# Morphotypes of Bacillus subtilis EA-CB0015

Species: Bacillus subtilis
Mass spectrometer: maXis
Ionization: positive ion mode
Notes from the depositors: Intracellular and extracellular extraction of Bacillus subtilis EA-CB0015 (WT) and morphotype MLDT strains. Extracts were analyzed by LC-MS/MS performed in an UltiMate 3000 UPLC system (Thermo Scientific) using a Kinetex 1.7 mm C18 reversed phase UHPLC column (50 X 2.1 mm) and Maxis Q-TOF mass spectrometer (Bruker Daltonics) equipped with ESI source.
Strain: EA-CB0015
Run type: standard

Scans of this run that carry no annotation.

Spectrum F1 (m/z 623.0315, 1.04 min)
productMz = [289.9417,331.9543,351.9578,393.9678,413.9761,415.9710,455.9863,457.9852,475.9931,477.9894,540.0044,541.0067,558.0173,623.0313]
rel = [80,115,101,187,147,147,221,71,224,353,911,125,301,1000]

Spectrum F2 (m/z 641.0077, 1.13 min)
productMz = [319.0243,461.9598,486.8524,517.9872,537.9987,538.9370,539.9977,582.0150,601.9062,602.0218,603.0283,622.0188,638.0082,641.0166]
rel = [60,56,54,75,69,62,78,76,48,1000,169,53,92,107]

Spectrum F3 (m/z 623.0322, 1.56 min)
productMz = [289.9429,331.9534,351.9575,393.9701,413.9766,415.9716,455.9866,457.9809,475.9927,477.9882,540.0049,541.0085,558.0173,623.0306]
rel = [66,127,91,212,162,148,221,64,229,418,1000,118,337,919]

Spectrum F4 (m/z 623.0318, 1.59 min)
productMz = [289.9429,331.9531,351.9601,393.9692,413.9764,415.9712,455.9881,457.9818,475.9935,477.9896,540.0060,541.0101,558.0178,623.0312]
rel = [62,114,71,211,153,143,197,73,232,398,998,108,300,1000]

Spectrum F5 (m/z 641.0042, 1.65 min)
productMz = [205.9694,330.9785,337.0326,370.9181,386.9342,435.9557,490.8987,518.0018,540.0065,542.0000,582.0155,602.0233,603.0319,641.0021]
rel = [58,61,60,53,53,53,53,135,109,67,123,1000,153,85]

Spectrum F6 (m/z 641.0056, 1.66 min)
productMz = [168.0001,247.9602,249.0464,319.9914,486.8565,506.9378,516.7905,543.2458,581.8496,582.0231,602.0228,603.0287,622.0323,641.0030]
rel = [43,47,48,52,62,52,44,43,70,121,1000,248,79,45]

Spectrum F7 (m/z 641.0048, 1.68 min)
productMz = [310.9985,311.9654,323.9823,373.0206,518.0085,538.0041,540.0036,541.0218,562.0180,601.7791,602.0242,602.8513,603.0262,637.9249]
rel = [66,41,51,41,177,61,180,43,77,44,1000,42,179,42]

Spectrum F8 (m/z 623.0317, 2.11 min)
productMz = [289.9427,331.9527,351.9579,393.9704,413.9761,415.9730,455.9862,457.9821,475.9932,477.9896,540.0060,541.0084,558.0165,623.0315]
rel = [76,140,101,246,149,149,200,70,258,380,1000,120,325,920]

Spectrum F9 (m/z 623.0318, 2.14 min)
productMz = [289.9428,331.9506,351.9575,393.9699,413.9756,415.9709,455.9863,457.9841,475.9931,477.9881,540.0057,541.0079,558.0162,623.0314]
rel = [80,114,75,205,147,139,197,66,180,393,1000,114,303,967]

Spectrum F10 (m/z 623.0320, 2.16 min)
productMz = [289.9427,331.9541,351.9574,393.9695,413.9761,415.9717,455.9874,457.9828,475.9925,477.9889,540.0060,541.0070,558.0170,623.0309]
rel = [61,109,74,208,138,133,200,61,236,368,1000,124,310,987]

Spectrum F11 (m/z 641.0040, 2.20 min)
productMz = [173.0266,401.0311,433.9696,455.9893,502.0005,517.6163,540.0090,562.0240,582.0350,583.0386,601.9637,602.0218,603.0170,619.9666]
rel = [57,59,66,61,57,62,184,85,150,57,208,1000,147,55]

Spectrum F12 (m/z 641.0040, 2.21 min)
productMz = [178.9902,185.0916,353.9549,409.4687,430.9050,540.0034,563.0168,602.0203,603.0308]
rel = [46,59,63,53,47,123,46,1000,137]

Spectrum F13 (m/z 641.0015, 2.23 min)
productMz = [268.9909,290.9202,330.9347,428.0390,455.9865,531.8375,582.0042,582.0421,602.0246,603.0240,604.0355,617.9534,637.9869,640.9935]
rel = [51,55,88,53,70,58,89,62,1000,97,74,49,72,146]

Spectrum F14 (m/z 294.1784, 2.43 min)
productMz = [98.9766,105.0718,136.9949,143.0742,154.1035,154.1594,162.0935,196.8801,221.1071,235.1403,236.1460,246.0998,282.9284,294.1795]
rel = [39,47,51,57,44,51,39,54,39,1000,212,53,61,146]

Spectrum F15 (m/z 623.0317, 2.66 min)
productMz = [289.9426,331.9532,351.9606,393.9689,413.9774,415.9717,455.9878,457.9822,475.9933,477.9902,540.0056,541.0075,558.0177,623.0315]
rel = [56,122,81,259,166,130,196,63,261,410,1000,115,317,912]

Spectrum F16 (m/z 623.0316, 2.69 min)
productMz = [289.9413,331.9526,351.9613,393.9702,413.9744,415.9726,455.9867,457.9829,475.9937,477.9897,540.0058,541.0092,558.0173,623.0325]
rel = [91,126,93,226,151,129,211,70,219,398,1000,133,331,907]

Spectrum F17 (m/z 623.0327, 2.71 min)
productMz = [289.9429,331.9526,351.9601,393.9703,413.9750,415.9702,455.9867,457.9849,475.9924,477.9888,540.0053,541.0084,558.0157,623.0315]
rel = [85,134,87,221,132,139,231,76,227,413,1000,122,331,952]

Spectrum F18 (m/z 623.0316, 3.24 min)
productMz = [289.9431,331.9539,351.9587,393.9702,413.9769,415.9699,455.9866,457.9807,475.9940,477.9886,540.0057,541.0063,558.0175,623.0314]
rel = [63,118,94,232,144,137,197,84,246,376,1000,115,327,919]

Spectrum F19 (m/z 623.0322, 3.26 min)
productMz = [289.9428,331.9525,351.9588,393.9694,413.9756,415.9724,455.9859,457.9836,475.9938,477.9886,540.0063,541.0071,558.0149,623.0323]
rel = [88,145,102,221,160,148,210,61,232,368,1000,132,366,975]

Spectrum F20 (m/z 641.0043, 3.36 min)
productMz = [120.0810,142.0902,204.1037,215.1204,334.9425,388.1086,538.7112,542.0095,561.9949,600.9767,601.9603,602.0206,603.0287,622.2667]
rel = [48,47,50,55,56,60,58,48,67,50,77,1000,71,57]

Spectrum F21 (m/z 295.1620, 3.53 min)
productMz = [177.0106,200.1161,207.0771,212.9927,215.1384,219.8798,224.1245,235.0989,236.1275,246.1581,253.0709,271.9335,285.0907,295.1618]
rel = [53,50,44,51,71,46,159,53,148,45,49,50,50,1000]

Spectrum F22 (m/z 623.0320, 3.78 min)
productMz = [289.9413,331.9532,351.9619,393.9694,413.9754,415.9711,455.9865,457.9821,475.9931,477.9871,540.0050,541.0093,558.0172,623.0325]
rel = [74,129,91,230,155,157,209,60,231,374,1000,123,333,843]

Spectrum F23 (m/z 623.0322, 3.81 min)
productMz = [289.9427,331.9539,351.9588,393.9694,413.9750,415.9713,455.9857,457.9816,475.9924,477.9878,540.0051,541.0074,558.0167,623.0318]
rel = [73,148,95,256,162,151,203,75,267,461,1000,127,324,941]

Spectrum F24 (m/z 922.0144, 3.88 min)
productMz = [111.0803,120.0836,184.0628,227.0995,244.0975,305.1137,476.9221,534.0513,612.8816,622.0261,677.9961,789.9896,815.6854,922.0126]
rel = [24,33,25,25,23,26,23,26,33,37,24,48,23,1000]

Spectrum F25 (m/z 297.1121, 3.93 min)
productMz = [139.0521,140.0500,153.0066,164.0340,166.0654,167.0718,170.9568,297.1132]
rel = [39,79,31,35,1000,77,34,575]

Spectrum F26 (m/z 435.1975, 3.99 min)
productMz = [108.0866,114.0984,117.0744,127.1068,247.0647,247.1292,316.2271,322.2373,331.1883,349.2514,354.2520,375.1803,376.1760,435.1986]
rel = [46,45,47,40,40,66,43,51,53,50,44,201,61,1000]

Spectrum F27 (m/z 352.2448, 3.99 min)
productMz = [109.0696,157.1076,183.1172,209.1469,216.0679,228.9733,255.1393,262.9501,267.9346,303.0726,313.2186,325.9623,350.2335,352.2448]
rel = [83,75,70,64,60,60,76,74,69,74,70,77,247,1000]

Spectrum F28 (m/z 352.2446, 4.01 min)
productMz = [183.1400,194.1156,201.0131,218.1229,271.9285,288.9418,295.1454,303.9498,327.0145,332.2207,337.0912,350.1870,350.2271,352.2440]
rel = [41,48,39,45,50,45,56,39,41,48,42,60,225,1000]

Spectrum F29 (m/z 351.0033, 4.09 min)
productMz = [109.0816,149.1141,150.0961,153.1217,164.1253,166.0932,168.0044,228.9117,247.1335,285.1863,312.1180,320.2153,333.2484,343.2160]
rel = [481,644,535,644,519,527,512,512,465,581,512,527,1000,473]

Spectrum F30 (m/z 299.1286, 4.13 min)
productMz = [105.0486,112.9714,141.0687,144.1380,167.0715,168.0769,184.9869,190.0741,194.0818,195.0920,227.0524,277.0959,297.1073,299.1285]
rel = [66,53,90,55,260,193,47,52,415,86,57,87,98,1000]

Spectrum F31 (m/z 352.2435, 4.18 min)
productMz = [110.0532,129.0720,137.1133,141.9566,159.1026,186.0119,191.0585,220.1164,220.1419,251.0841,289.2633,311.9452,350.2285,352.2449]
rel = [53,50,53,51,50,59,48,53,59,58,55,50,366,1000]

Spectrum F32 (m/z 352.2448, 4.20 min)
productMz = [97.1048,97.9935,99.0850,180.0198,183.9565,194.1156,247.9283,250.1399,287.1534,289.0959,292.2302,299.1952,350.2284,352.2430]
rel = [60,54,52,40,40,40,55,96,43,52,49,43,449,1000]

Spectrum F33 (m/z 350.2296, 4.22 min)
productMz = [129.9845,153.0268,177.0896,179.1488,194.1134,208.0949,220.1310,233.0766,249.1324,290.1686,294.1118,341.2535,348.2411,350.2297]
rel = [56,56,63,56,150,83,56,56,87,68,74,59,87,1000]

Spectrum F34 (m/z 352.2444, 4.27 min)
productMz = [119.0854,133.0871,144.9916,149.0959,157.0007,194.1101,206.1282,216.9834,280.9599,283.1191,292.2010,334.2357,350.2327,352.2453]
rel = [26,23,25,28,21,39,27,28,25,23,25,26,119,1000]

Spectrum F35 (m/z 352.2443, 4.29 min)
productMz = [106.0787,148.0771,149.0874,157.0939,161.0923,191.1507,238.0918,265.9100,272.1167,290.9258,307.2732,320.2664,350.2271,352.2426]
rel = [43,40,39,40,41,42,40,44,39,56,56,61,353,1000]

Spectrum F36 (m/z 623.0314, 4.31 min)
productMz = [289.9425,331.9532,351.9583,393.9695,413.9746,415.9717,455.9867,457.9840,475.9928,477.9893,540.0050,541.0101,558.0174,623.0318]
rel = [67,150,91,266,157,155,242,74,205,375,1000,126,339,898]

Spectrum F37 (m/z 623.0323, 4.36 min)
productMz = [289.9435,331.9520,351.9584,393.9693,413.9774,415.9703,455.9863,457.9810,475.9943,477.9876,540.0053,541.0077,558.0167,623.0318]
rel = [78,138,101,269,171,179,197,63,256,442,1000,144,382,945]

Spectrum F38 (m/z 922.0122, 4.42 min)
productMz = [136.0437,161.1380,173.1279,249.1110,272.1089,283.1241,366.2607,455.2653,566.9599,622.0322,629.2710,675.2885,677.9797,922.0098]
rel = [41,39,36,32,52,35,34,43,33,35,33,32,39,1000]

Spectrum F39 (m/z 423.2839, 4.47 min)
productMz = [169.0948,195.0995,199.1449,212.0548,352.2038,352.2408,353.2424,354.2680,364.2421,365.2451,378.2231,403.1963,421.2263,423.2822]
rel = [34,38,31,29,82,246,40,43,344,94,38,31,44,1000]

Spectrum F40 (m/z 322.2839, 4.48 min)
productMz = [95.0642,121.0547,136.0741,137.0799,160.1119,161.1085,179.1554,193.1655,277.2659,290.2011,305.2547,306.2606,320.2747,322.2824]
rel = [74,48,254,49,156,74,52,45,138,54,1000,224,79,659]

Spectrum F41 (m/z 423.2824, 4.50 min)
productMz = [98.0555,105.0738,111.0798,116.0704,140.1056,161.1358,163.1532,177.1703,213.9997,352.2458,353.2529,364.2443,421.2317,423.2822]
rel = [43,45,39,42,47,50,47,50,37,295,59,270,42,1000]

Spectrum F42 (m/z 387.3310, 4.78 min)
productMz = [107.0863,109.1003,121.1000,133.1042,141.1279,151.1444,155.1494,179.1429,253.2466,263.2386,281.2435,293.2653,299.2676,387.3323]
rel = [119,163,81,113,94,91,80,73,96,76,80,64,85,1000]

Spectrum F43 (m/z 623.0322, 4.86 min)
productMz = [289.9423,331.9530,351.9595,393.9709,413.9772,415.9722,455.9866,457.9838,475.9934,477.9891,540.0063,541.0080,558.0168,623.0319]
rel = [89,107,88,241,173,164,204,71,251,409,1000,135,390,946]

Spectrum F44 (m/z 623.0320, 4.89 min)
productMz = [289.9426,331.9534,351.9589,393.9693,413.9738,415.9737,455.9865,457.9836,475.9925,477.9890,540.0051,541.0068,558.0165,623.0329]
rel = [68,124,85,213,130,136,208,59,193,373,1000,106,300,960]

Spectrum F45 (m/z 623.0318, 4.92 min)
productMz = [289.9421,331.9525,351.9587,393.9709,413.9734,415.9696,455.9865,457.9819,475.9940,477.9902,540.0050,541.0074,558.0163,623.0322]
rel = [54,117,97,222,135,144,207,58,215,346,1000,114,301,917]

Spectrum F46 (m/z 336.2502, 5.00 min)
productMz = [121.1049,147.0409,147.0797,181.0937,219.1079,229.0429,253.0040,256.2569,276.2090,292.2199,320.2738,321.1666,334.2335,336.2528]
rel = [67,66,59,60,71,59,59,59,65,150,62,69,303,1000]

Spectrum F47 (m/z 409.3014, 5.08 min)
productMz = [146.1133,151.1488,177.1039,177.1264,182.0939,305.0550,338.2672,350.2669,363.2731,367.1599,370.3274,380.2837,407.2897,409.3037]
rel = [65,90,63,68,71,82,138,163,78,71,80,68,199,1000]

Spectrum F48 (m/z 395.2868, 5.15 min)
productMz = [152.1525,172.1234,178.0184,207.1000,262.1978,263.2062,325.2397,334.2338,336.2483,338.2667,348.2463,350.2631,376.2431,395.2874]
rel = [75,63,55,53,52,76,55,109,126,358,57,99,55,1000]

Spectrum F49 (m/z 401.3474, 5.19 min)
productMz = [130.9936,228.0928,245.2237,272.1166,336.2177,340.0042,354.2328,355.2312,372.2383,373.2410,398.2371,399.1888,399.2422,401.3416]
rel = [65,54,55,52,133,54,523,80,271,73,286,65,1000,46]

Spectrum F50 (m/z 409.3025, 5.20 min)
productMz = [338.2649,339.2683,340.2664,350.2636,351.2693,391.2903,407.2899,409.3021]
rel = [109,19,6,92,24,6,7,1000]

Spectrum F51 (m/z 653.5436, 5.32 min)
productMz = [107.0885,115.0886,167.1460,216.1867,282.2356,290.2090,334.2342,336.2449,337.1985,337.2461,338.2657,339.2714,350.2778,651.3596]
rel = [35,36,36,32,37,102,52,141,36,46,1000,208,42,40]

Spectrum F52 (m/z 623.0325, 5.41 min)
productMz = [289.9431,331.9527,351.9605,393.9692,413.9768,415.9719,455.9867,457.9816,475.9936,477.9890,540.0059,541.0098,558.0161,623.0308]
rel = [81,134,115,274,147,149,235,69,261,379,1000,118,328,806]

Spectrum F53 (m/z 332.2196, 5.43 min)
productMz = [95.0864,105.0682,121.1012,123.1171,163.0240,168.0636,186.9783,191.0765,194.1125,195.1143,215.1819,262.2519,290.0609,332.2165]
rel = [167,64,118,63,63,80,65,65,97,70,79,69,66,1000]

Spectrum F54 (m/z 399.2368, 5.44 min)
productMz = [115.9637,131.9791,133.9727,153.1372,154.1570,185.0808,263.2355,286.0824,305.2352,329.9670,342.1960,363.2611,364.2664,365.2371]
rel = [172,63,97,72,61,70,125,64,77,63,67,1000,201,84]

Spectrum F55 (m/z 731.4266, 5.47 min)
productMz = [115.0830,226.1162,233.1500,327.1640,343.2007,344.1862,348.2496,363.2627,398.2874,441.2424,458.2606,512.3688,607.3080,675.4422]
rel = [183,1000,612,138,193,151,189,154,205,384,767,143,265,189]

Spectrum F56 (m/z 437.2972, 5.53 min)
productMz = [105.0746,263.2325,320.2537,332.2523,378.2610,391.2919,392.2577,392.2935,437.2984]
rel = [31,49,93,79,35,1000,32,264,306]

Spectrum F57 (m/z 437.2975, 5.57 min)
productMz = [320.2544,332.2530,391.2909,392.2957,393.2959,437.2972]
rel = [50,58,1000,213,43,311]

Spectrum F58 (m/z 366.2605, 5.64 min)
productMz = [138.0946,320.2022,320.2553,321.2572,322.2646,364.2893,366.2596]
rel = [31,33,1000,202,31,35,414]

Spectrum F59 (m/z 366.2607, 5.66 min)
productMz = [110.1021,111.0462,121.0644,178.0387,261.2263,290.2518,311.1936,320.2211,320.2569,321.2543,337.2183,351.3043,364.2488,366.2618]
rel = [45,44,43,47,49,51,44,54,1000,194,44,49,124,523]

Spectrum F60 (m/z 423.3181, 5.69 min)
productMz = [352.2803,353.2837,364.2810,365.2825,366.2615,389.2751,391.2868,423.3175]
rel = [121,24,101,23,7,13,5,1000]

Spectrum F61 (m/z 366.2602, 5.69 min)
productMz = [194.1108,320.2548,321.2556,364.2859,366.2588]
rel = [48,1000,117,50,266]

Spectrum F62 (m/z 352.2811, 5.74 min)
productMz = [102.0624,109.1023,189.1678,191.1432,195.0719,219.2134,239.1662,261.1749,277.2299,306.2311,309.2153,337.2060,350.2671,352.2813]
rel = [40,45,53,38,36,39,40,37,57,64,42,37,132,1000]

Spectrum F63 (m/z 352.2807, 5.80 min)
productMz = [117.0599,154.1234,159.1171,183.1354,195.0306,201.0566,247.0063,256.2627,262.2513,318.2375,331.1930,350.2231,350.2635,352.2813]
rel = [16,17,22,26,16,18,17,16,27,56,29,30,104,1000]

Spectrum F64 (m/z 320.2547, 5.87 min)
productMz = [97.0991,111.1210,123.0798,133.1007,135.1166,147.1089,161.1379,165.1615,231.2125,232.2100,280.1799,318.2423,318.3086,320.2555]
rel = [74,69,114,66,63,118,74,69,98,61,55,475,65,1000]

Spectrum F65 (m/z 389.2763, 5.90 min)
productMz = [105.0625,107.0841,112.9984,157.1013,195.0161,201.1689,225.1260,240.0683,280.2599,312.2871,318.2420,330.2412,331.2424,389.2771]
rel = [27,25,22,33,19,22,19,23,35,26,135,180,27,1000]

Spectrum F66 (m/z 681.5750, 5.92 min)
productMz = [350.2654,351.2686,352.2809,353.2841]
rel = [271,61,1000,203]

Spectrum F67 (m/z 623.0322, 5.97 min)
productMz = [318.2396,331.9529,351.9603,393.9692,413.9768,415.9702,455.9872,457.9868,475.9926,477.9895,540.0060,541.0082,558.0190,623.0330]
rel = [76,95,104,205,126,118,178,75,183,350,1000,112,307,880]

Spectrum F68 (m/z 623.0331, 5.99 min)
productMz = [289.9417,331.9511,351.9599,393.9696,413.9739,415.9697,455.9873,457.9795,475.9911,477.9895,540.0056,541.0112,558.0173,623.0320]
rel = [84,124,104,227,165,140,206,65,240,434,1000,94,342,972]

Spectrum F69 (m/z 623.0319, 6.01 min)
productMz = [289.9420,318.2391,331.9530,351.9570,393.9715,413.9764,415.9735,455.9882,475.9943,477.9900,540.0060,541.0079,558.0170,623.0314]
rel = [76,65,85,78,241,126,100,167,209,349,1000,92,294,835]

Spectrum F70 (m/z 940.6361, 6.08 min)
productMz = [201.1222,213.1592,229.1168,245.1902,328.1876,342.1985,352.2456,370.2546,441.2624,459.2809,483.3427,500.3657,572.3635,940.6355]
rel = [369,251,496,232,1000,343,467,301,350,236,367,263,441,472]

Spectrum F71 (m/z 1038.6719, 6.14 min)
productMz = [199.1783,227.1770,243.1664,245.1878,328.1868,338.2318,344.1841,356.2436,441.2690,451.3202,469.3299,570.3520,582.4099,1038.6752]
rel = [176,325,189,178,276,494,232,336,317,228,357,736,199,1000]

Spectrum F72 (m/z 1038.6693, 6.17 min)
productMz = [201.1218,229.1194,245.1855,328.1854,338.2309,342.2015,356.2412,360.2126,441.2657,459.2799,572.3696,598.4045,599.4078,1038.6755]
rel = [233,298,232,841,547,192,275,241,272,262,333,519,196,1000]

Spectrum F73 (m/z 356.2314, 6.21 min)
productMz = [320.2543,321.2567]
rel = [1000,187]

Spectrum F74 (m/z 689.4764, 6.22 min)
productMz = [320.2547,321.2573,356.2318,357.2346,358.2290]
rel = [1000,180,212,36,55]

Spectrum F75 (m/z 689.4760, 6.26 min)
productMz = [320.2549,321.2553,356.2312,357.2368,358.2290,395.2755]
rel = [1000,188,208,32,57,136]

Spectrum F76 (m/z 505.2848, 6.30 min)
productMz = [320.2570,332.2551,391.2917,392.2943,393.2973,505.2841]
rel = [84,59,1000,223,37,132]

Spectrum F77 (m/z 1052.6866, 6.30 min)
productMz = [185.1645,199.1812,227.1748,344.1811,352.2478,370.2579,441.2711,457.2635,465.3311,483.3415,570.3504,571.3552,596.4291,1052.6914]
rel = [197,204,537,273,413,293,239,208,375,536,932,190,272,1000]

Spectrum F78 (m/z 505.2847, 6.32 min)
productMz = [320.2548,332.2569,391.2912,392.2945,505.2846]
rel = [55,40,1000,270,102]

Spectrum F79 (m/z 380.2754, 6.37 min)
productMz = [95.0886,147.1159,180.1691,252.2648,263.2325,280.2638,281.2695,290.2427,312.2881,318.2354,322.2729,334.2698,335.2709,380.2758]
rel = [51,38,39,175,39,494,215,55,72,44,42,1000,202,715]

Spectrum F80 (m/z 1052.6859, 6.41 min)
productMz = [213.1600,215.1403,229.1177,328.1861,342.2014,352.2485,370.2580,441.2704,572.3629,598.4007,612.4218,613.4250,840.5355,1052.6849]
rel = [315,279,489,1000,596,461,418,318,393,392,642,273,303,930]

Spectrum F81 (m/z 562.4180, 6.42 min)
productMz = [95.0544,105.0740,154.0834,158.1251,235.1455,335.2428,391.2820,483.3041,491.3797,492.3894,493.3871,503.3752,504.3880,562.4182]
rel = [14,12,13,12,15,13,12,13,126,29,20,78,24,1000]

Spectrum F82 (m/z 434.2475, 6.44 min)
productMz = [320.2544,321.2582,434.2483]
rel = [1000,187,149]

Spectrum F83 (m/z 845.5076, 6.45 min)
productMz = [320.2547,321.2587,434.2475,435.2514,436.2533]
rel = [837,166,1000,210,31]

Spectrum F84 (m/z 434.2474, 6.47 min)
productMz = [320.2542,321.2581,434.2463]
rel = [1000,190,158]

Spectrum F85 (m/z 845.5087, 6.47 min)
productMz = [320.2547,321.2582,434.2474,435.2505]
rel = [845,168,1000,211]

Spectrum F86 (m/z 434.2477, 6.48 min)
productMz = [320.2548,321.2578,434.2471]
rel = [1000,160,139]

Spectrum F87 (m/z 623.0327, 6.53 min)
productMz = [289.9420,331.9552,351.9594,393.9689,413.9768,415.9756,455.9864,457.9806,475.9922,477.9901,540.0056,541.0104,558.0172,623.0319]
rel = [69,110,90,175,131,125,186,71,228,391,1000,109,329,881]

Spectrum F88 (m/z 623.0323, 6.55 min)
productMz = [331.9533,351.9631,353.9529,393.9719,413.9791,415.9726,455.9881,457.9791,475.9930,477.9881,540.0056,541.0070,558.0176,623.0319]
rel = [118,67,64,237,108,134,197,78,247,412,1000,110,374,986]

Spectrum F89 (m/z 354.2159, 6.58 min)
productMz = [109.1010,135.1208,142.1188,197.2093,230.1383,294.3204,296.3315,310.2155,312.1877,318.1930,318.2397,319.2398,352.2136,354.2161]
rel = [140,86,76,74,79,90,209,87,77,153,1000,324,70,805]

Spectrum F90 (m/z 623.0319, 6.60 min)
productMz = [289.9402,331.9545,351.9598,393.9684,413.9756,415.9730,455.9877,457.9818,475.9942,477.9903,540.0052,541.0049,558.0155,623.0308]
rel = [59,136,98,173,175,159,205,62,205,370,1000,151,361,974]

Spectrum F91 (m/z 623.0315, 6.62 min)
productMz = [289.9429,331.9527,351.9601,393.9690,413.9744,415.9720,455.9870,457.9836,475.9931,477.9895,540.0056,541.0071,558.0147,623.0312]
rel = [71,113,80,257,151,140,230,69,231,429,1000,131,344,886]
